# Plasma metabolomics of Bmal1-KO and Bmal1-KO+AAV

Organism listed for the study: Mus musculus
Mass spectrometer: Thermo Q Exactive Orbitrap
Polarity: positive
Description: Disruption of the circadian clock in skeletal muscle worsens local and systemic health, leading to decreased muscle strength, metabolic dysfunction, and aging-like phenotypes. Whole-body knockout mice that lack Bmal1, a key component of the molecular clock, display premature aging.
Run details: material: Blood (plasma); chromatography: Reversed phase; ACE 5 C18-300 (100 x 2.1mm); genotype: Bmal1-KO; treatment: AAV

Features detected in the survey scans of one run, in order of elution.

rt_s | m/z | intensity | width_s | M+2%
4 | 147.976 | 9.3e5 | 1 | -
4 | 147.476 | 8.3e5 | 1 | -
4 | 326.919 | 6.6e5 | 1 | -
4 | 147.952 | 5.5e5 | 1 | -
4 | 116.972 | 5.1e5 | 1 | -
4 | 100.957 | 2.7e5 | 1 | -
4 | 119.957 | 2.7e5 | 1 | -
4 | 422.762 | 1.1e6 | 1 | -
4 | 163.990 | 1.1e6 | 1 | -
4 | 228.195 | 1.1e6 | 1 | -
4 | 155.974 | 1.1e6 | 1 | -
4 | 305.898 | 1.1e6 | 1 | -
4 | 213.982 | 1.1e6 | 1 | -
4 | 91.009 | 1.1e6 | 1 | -
4 | 161.969 | 1.0e6 | 1 | -
4 | 444.763 | 9.6e5 | 1 | -
4 | 226.011 | 9.0e5 | 1 | -
4 | 432.763 | 8.7e5 | 1 | -
4 | 327.918 | 8.7e5 | 1 | -
4 | 113.518 | 8.6e5 | 1 | -
4 | 335.165 | 8.5e5 | 1 | -
4 | 197.000 | 8.2e5 | 1 | -
4 | 337.166 | 7.8e5 | 1 | -
4 | 359.165 | 7.7e5 | 1 | -
4 | 102.509 | 7.5e5 | 1 | -
4 | 429.372 | 7.3e5 | 1 | -
4 | 176.952 | 6.7e5 | 1 | -
4 | 157.973 | 6.6e5 | 1 | -
4 | 91.006 | 6.1e5 | 1 | -
4 | 118.028 | 6.0e5 | 1 | -
4 | 99.969 | 5.9e5 | 1 | -
4 | 119.025 | 5.6e5 | 1 | -
4 | 79.997 | 5.5e5 | 1 | -
4 | 106.520 | 5.3e5 | 1 | -
4 | 70.992 | 5.2e5 | 1 | -
4 | 478.328 | 5.2e5 | 1 | -
4 | 163.965 | 5.2e5 | 1 | -
4 | 217.147 | 5.0e5 | 1 | -
4 | 244.190 | 4.6e5 | 1 | -
4 | 185.982 | 4.5e5 | 1 | -
